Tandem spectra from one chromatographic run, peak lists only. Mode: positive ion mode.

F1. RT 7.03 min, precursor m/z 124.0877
ProductMz:
124.086,107.087,82.939
int:
1.000,0.103,0.084

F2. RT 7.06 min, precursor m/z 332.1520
ProductMz:
330.234,315.049,304.922,293.139,285.086,256.943,254.089,244.934,240.264,239.088,223.056,203.051,149.059,113.056,105.033,101.071,75.042
int:
0.159,0.111,0.127,0.185,0.193,0.130,0.119,0.111,0.101,0.127,0.177,0.151,1.000,0.196,0.182,0.204,0.220

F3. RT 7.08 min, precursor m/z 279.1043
ProductMz:
279.105,277.148,206.032,201.862,181.051,174.956,173.042,100.006,98.998
int:
0.121,0.055,0.031,0.066,0.073,0.062,1.000,0.023,0.082

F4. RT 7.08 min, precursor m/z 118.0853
ProductMz:
118.122,118.086
int:
0.194,1.000

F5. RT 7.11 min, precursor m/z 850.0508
ProductMz:
850.055,846.590,808.994,807.995,773.842,765.964,757.054,697.020,676.006,572.677,521.967,421.330,415.223,411.934,365.174,365.137,357.181,349.932,340.957,339.962,330.995,320.180,299.922,296.073,277.036,248.918,173.993,87.046
int:
0.414,0.099,0.253,1.000,0.095,0.086,0.085,0.111,0.201,0.086,0.103,0.083,0.137,0.088,0.126,0.134,0.091,0.075,0.082,0.119,0.103,0.083,0.077,0.108,0.093,0.078,0.096,0.163

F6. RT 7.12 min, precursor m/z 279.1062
ProductMz:
277.192,277.136,267.002,263.026,255.064,252.005,251.119,231.093,221.113,214.916,214.064,194.863,173.042,149.021,99.009,97.068,81.030
int:
0.066,0.034,0.093,0.050,0.036,0.071,0.054,0.072,0.024,0.053,0.058,0.070,1.000,0.092,0.201,0.072,0.101

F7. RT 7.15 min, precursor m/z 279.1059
ProductMz:
255.919,249.062,247.103,237.078,232.072,205.080,201.116,198.022,197.162,191.086,174.046,173.042,149.024,146.996,130.026,81.032
int:
0.093,0.142,0.095,0.089,0.043,0.103,0.107,0.105,0.065,0.118,0.132,1.000,0.207,0.057,0.126,0.112

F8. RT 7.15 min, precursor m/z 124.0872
ProductMz:
124.087,105.584
int:
1.000,0.047

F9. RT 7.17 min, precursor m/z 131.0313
ProductMz:
131.032,122.026,121.965,112.989,112.076
int:
1.000,0.104,0.077,0.077,0.106

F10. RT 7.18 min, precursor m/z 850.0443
ProductMz:
808.981,808.005,806.538,775.054,765.952,751.124,744.246,689.283,676.990,675.962,596.241,595.676,583.986,543.950,523.965,471.961,471.237,451.960,440.040,439.219,423.036,409.949,339.943,300.898,298.914,247.930,145.080,115.076
int:
0.100,1.000,0.054,0.087,0.078,0.076,0.080,0.085,0.073,0.114,0.085,0.111,0.076,0.091,0.058,0.094,0.091,0.065,0.056,0.078,0.087,0.060,0.058,0.073,0.107,0.083,0.076,0.151

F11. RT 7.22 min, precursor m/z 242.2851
ProductMz:
242.282,115.074
int:
1.000,0.095

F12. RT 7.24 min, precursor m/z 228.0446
ProductMz:
228.046,211.126,211.093,191.136,184.779,182.990,148.088,109.103
int:
1.000,0.094,0.092,0.094,0.043,0.107,0.174,0.159

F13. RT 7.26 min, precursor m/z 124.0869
ProductMz:
124.087,107.048
int:
1.000,0.106

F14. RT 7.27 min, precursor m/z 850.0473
ProductMz:
850.039,848.348,809.020,808.003,675.981,655.976,557.923,543.961,523.941,520.339,471.966,471.130,469.948,449.973,433.939,431.961,429.956,370.246,353.129,348.979,340.925,329.927,317.943,275.023,254.968,245.936,227.922,156.001
int:
0.466,0.102,0.159,1.000,0.305,0.122,0.118,0.100,0.096,0.098,0.084,0.094,0.124,0.082,0.108,0.153,0.088,0.110,0.116,0.086,0.104,0.092,0.133,0.102,0.106,0.112,0.110,0.090

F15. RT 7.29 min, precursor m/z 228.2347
ProductMz:
228.234,223.107,211.204,187.051,183.102,156.122,107.048
int:
1.000,0.112,0.148,0.077,0.056,0.075,0.096

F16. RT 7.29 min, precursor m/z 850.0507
ProductMz:
850.047,810.012,808.995,807.992,748.562,719.255,675.983,655.972,635.085,586.115,544.962,460.009,453.179,451.949,443.167,412.265,412.205,408.990,394.926,342.130,312.154,292.900,276.984,259.125,248.918,232.920,228.909,221.079
int:
0.541,0.112,0.355,1.000,0.171,0.102,0.226,0.221,0.099,0.102,0.136,0.112,0.119,0.099,0.094,0.094,0.144,0.134,0.097,0.127,0.117,0.122,0.127,0.139,0.107,0.117,0.176,0.109

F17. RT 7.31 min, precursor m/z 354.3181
ProductMz:
354.315,350.308,349.319,346.678,338.243,332.307,331.305,331.221,321.117,313.296,296.286,266.151,253.105,251.126,222.051,207.098,178.063,113.079,97.064,87.024
int:
0.513,0.089,0.129,0.037,0.074,0.305,1.000,0.140,0.176,0.247,0.108,0.063,0.105,0.153,0.129,0.108,0.103,0.097,0.140,0.095

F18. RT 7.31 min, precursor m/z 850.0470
ProductMz:
850.038,812.040,809.013,808.005,805.034,696.987,694.464,694.009,675.986,655.971,638.530,608.861,594.188,583.971,559.216,523.960,471.964,431.953,382.942,365.201,323.226,310.211,288.002,248.904,245.946,236.964,179.069,166.956
int:
0.332,0.066,0.127,1.000,0.070,0.093,0.107,0.076,0.123,0.086,0.095,0.066,0.078,0.076,0.135,0.133,0.086,0.066,0.127,0.111,0.107,0.111,0.072,0.078,0.109,0.159,0.147,0.099

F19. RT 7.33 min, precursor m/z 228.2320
ProductMz:
228.229,212.101,205.000,115.001,98.094
int:
1.000,0.113,0.109,0.109,0.109

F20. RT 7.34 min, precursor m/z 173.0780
ProductMz:
173.077,170.904,149.940,131.928,128.073,107.952
int:
1.000,0.108,0.148,0.141,0.162,0.132

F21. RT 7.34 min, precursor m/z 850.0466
ProductMz:
850.040,810.018,809.004,808.006,788.509,746.482,676.976,675.987,655.968,593.284,552.025,521.821,520.268,487.111,480.274,468.279,451.948,445.936,425.962,400.142,386.895,349.969,337.094,333.161,328.974,319.930,309.175,138.058
int:
0.723,0.151,0.412,1.000,0.112,0.129,0.104,0.123,0.118,0.140,0.106,0.115,0.101,0.123,0.134,0.182,0.409,0.235,0.132,0.132,0.146,0.129,0.224,0.143,0.112,0.132,0.174,0.148

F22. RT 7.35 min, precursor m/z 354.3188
ProductMz:
354.319,352.137,349.311,332.299,331.304,330.157,319.232,314.041,313.292,311.114,305.072,293.217,281.173,277.018,242.017,239.215,239.013,231.143,230.138,222.051,181.155,153.024,149.102,146.110,132.095,107.089,107.048,96.963
int:
0.938,0.091,0.195,0.106,1.000,0.076,0.180,0.115,0.138,0.074,0.097,0.100,0.095,0.165,0.078,0.100,0.165,0.091,0.141,0.093,0.071,0.149,0.125,0.121,0.084,0.104,0.093,0.086

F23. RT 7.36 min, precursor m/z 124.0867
ProductMz:
124.087,124.036,123.966,123.078
int:
1.000,0.036,0.128,0.068

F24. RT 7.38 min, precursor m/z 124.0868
ProductMz:
124.088,94.069
int:
1.000,0.095

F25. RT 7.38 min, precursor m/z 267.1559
ProductMz:
267.154,250.259,250.151,249.219,249.109,247.108,228.227,221.192,207.140,179.163,179.071,176.123,171.999,169.044,167.108,153.126,148.080,111.044
int:
1.000,0.082,0.189,0.278,0.145,0.281,0.167,0.104,0.114,0.151,0.123,0.259,0.139,0.117,0.177,0.079,0.136,0.202

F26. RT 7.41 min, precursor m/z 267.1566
ProductMz:
267.154,265.250,228.107,227.831,225.793,203.026,136.040,123.114,109.097,99.043,95.086
int:
1.000,0.274,0.073,0.073,0.089,0.044,0.202,0.161,0.190,0.153,0.234

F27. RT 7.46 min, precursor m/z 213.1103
ProductMz:
213.108,177.789,170.905,153.090,147.995,126.051
int:
1.000,0.111,0.358,0.434,0.053,0.071

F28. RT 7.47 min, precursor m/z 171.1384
ProductMz:
171.140,148.943,112.988
int:
1.000,0.104,0.124

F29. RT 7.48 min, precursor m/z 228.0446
ProductMz:
228.048,225.913,169.067,129.105,115.074
int:
1.000,0.082,0.190,0.136,0.190

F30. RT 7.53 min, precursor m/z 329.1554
ProductMz:
329.159,327.257,301.135,295.299,293.214,293.137,289.223,289.184,268.267,240.854,149.065,99.043
int:
1.000,0.169,0.093,0.087,0.067,0.075,0.071,0.081,0.082,0.051,0.163,0.124

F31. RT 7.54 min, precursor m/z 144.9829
ProductMz:
144.981,128.061,122.020,121.967,116.972
int:
1.000,0.166,0.291,0.594,0.234

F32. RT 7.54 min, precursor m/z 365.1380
ProductMz:
365.134,363.217,363.158,360.997,344.198,335.215,307.147,306.848,298.960,295.114,293.994,285.116,265.175,247.030,242.004,237.985,215.130,123.081,99.081
int:
1.000,0.045,0.102,0.066,0.060,0.029,0.050,0.074,0.041,0.055,0.017,0.039,0.056,0.078,0.056,0.066,0.053,0.062,0.067

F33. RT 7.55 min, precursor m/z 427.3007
ProductMz:
427.300,425.263,425.211,425.171,422.878,404.080,380.230,368.175,342.020,313.100,308.151,271.062,253.109,242.289,242.117,241.106,187.027,124.044,117.089
int:
1.000,0.106,0.236,0.111,0.109,0.115,0.171,0.083,0.104,0.104,0.081,0.118,0.072,0.166,0.150,0.046,0.067,0.148,0.118

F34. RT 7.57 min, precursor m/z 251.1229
ProductMz:
251.124,209.948,193.118,186.985,111.039
int:
1.000,0.069,0.058,0.077,0.058

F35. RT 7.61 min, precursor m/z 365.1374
ProductMz:
365.137,363.236,363.221,363.028,350.130,349.204,347.149,336.846,329.176,328.032,323.082,314.202,293.134,287.194,282.852,265.109,235.132,210.856,193.092,181.081,179.072,167.040,93.943
int:
1.000,0.059,0.048,0.034,0.033,0.034,0.050,0.038,0.010,0.044,0.012,0.040,0.039,0.039,0.033,0.054,0.045,0.022,0.053,0.045,0.042,0.056,0.038

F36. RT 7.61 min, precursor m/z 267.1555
ProductMz:
239.099,237.219,228.040,226.083,209.126,125.136
int:
1.000,0.985,0.773,0.682,0.940,0.758

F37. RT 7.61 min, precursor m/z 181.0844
ProductMz:
181.085,163.146,156.988,140.083,123.079,119.091
int:
1.000,0.197,0.161,0.188,0.131,0.128

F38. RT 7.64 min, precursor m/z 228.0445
ProductMz:
228.041,183.097,180.044,160.037,115.073,95.048
int:
1.000,0.153,0.110,0.186,0.136,0.147

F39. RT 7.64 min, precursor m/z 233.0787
ProductMz:
233.078,211.025,154.913,110.068
int:
1.000,0.107,0.048,0.101

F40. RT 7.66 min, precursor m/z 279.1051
ProductMz:
277.249,277.209,263.136,219.087,205.091,197.088,181.094,177.163,173.973,173.040,168.066,167.029,131.003,123.076,99.042,97.069,95.082
int:
0.055,0.119,0.078,0.078,0.104,0.081,0.119,0.116,0.038,1.000,0.173,0.104,0.147,0.043,0.135,0.078,0.166

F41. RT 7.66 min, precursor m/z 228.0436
ProductMz:
228.042,193.155,86.075
int:
1.000,0.225,0.345

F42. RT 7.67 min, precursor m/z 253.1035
ProductMz:
251.242,230.958,223.097,219.213,213.065,199.169,194.086,190.966,181.080
int:
0.700,1.000,1.000,0.700,0.557,0.771,0.771,0.757,0.514

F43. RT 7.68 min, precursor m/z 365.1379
ProductMz:
365.134,363.217,363.173,363.133,361.216,347.317,347.145,341.139,327.114,321.117,320.237,320.186,308.037,303.205,303.088,299.104,297.235,295.056,285.277,275.128,262.102,237.105,211.172,202.955,197.226,185.048,99.040
int:
1.000,0.111,0.036,0.070,0.052,0.062,0.078,0.059,0.058,0.059,0.073,0.041,0.044,0.071,0.039,0.044,0.061,0.037,0.042,0.081,0.069,0.043,0.020,0.067,0.052,0.094,0.081

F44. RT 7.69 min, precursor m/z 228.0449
ProductMz:
228.043,209.154,186.986,169.082,155.108,97.103,97.067,83.082
int:
1.000,0.135,0.089,0.084,0.139,0.079,0.099,0.101

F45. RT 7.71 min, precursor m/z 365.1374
ProductMz:
365.137,363.212,363.173,363.093,359.235,358.240,341.235,307.148,305.166,291.152,269.075,263.154,257.140,235.134,219.171,173.132,163.069,125.096
int:
1.000,0.065,0.051,0.023,0.061,0.043,0.048,0.059,0.068,0.062,0.079,0.054,0.039,0.038,0.047,0.048,0.048,0.087

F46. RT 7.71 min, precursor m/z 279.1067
ProductMz:
279.108,277.177,267.121,263.181,257.215,237.103,228.094,225.158,193.082,174.045,173.043,130.021,123.081,115.076,99.004,97.029
int:
0.440,0.106,0.178,0.104,0.081,0.074,0.072,0.160,0.034,0.185,1.000,0.147,0.205,0.178,0.260,0.153

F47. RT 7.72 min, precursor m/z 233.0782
ProductMz:
233.078,215.134
int:
1.000,0.244

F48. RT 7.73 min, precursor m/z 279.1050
ProductMz:
261.237,255.127,233.130,227.016,207.137,205.084,193.085,174.047,173.044,157.050,99.011
int:
0.103,0.074,0.054,0.064,0.064,0.049,0.064,0.093,1.000,0.071,0.095

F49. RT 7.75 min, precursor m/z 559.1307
ProductMz:
559.132,556.535,525.155,507.079,427.246,389.048,374.109,373.101,372.098,371.092,366.200,353.817,340.967,327.212,301.048,299.090,297.091,291.239,285.007,283.063,281.050,279.102,275.123,261.107,251.933,245.039,225.059,157.085
int:
1.000,0.054,0.049,0.056,0.052,0.062,0.115,0.182,0.083,0.059,0.053,0.050,0.050,0.065,0.057,0.071,0.073,0.055,0.077,0.061,0.049,0.049,0.056,0.055,0.057,0.045,0.070,0.062

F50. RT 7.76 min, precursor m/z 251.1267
ProductMz:
215.116,210.085,189.044,182.100,179.076,174.991,115.071
int:
0.692,0.185,0.908,1.000,0.646,0.554,0.815

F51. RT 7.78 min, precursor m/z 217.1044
ProductMz:
217.106,200.095,174.095,159.093,133.975,97.063
int:
1.000,0.216,0.184,0.194,0.219,0.048

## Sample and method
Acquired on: maXis
Run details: run type: blank
Data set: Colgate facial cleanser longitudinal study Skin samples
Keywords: Facial cleanser, skin, temporal
MassIVE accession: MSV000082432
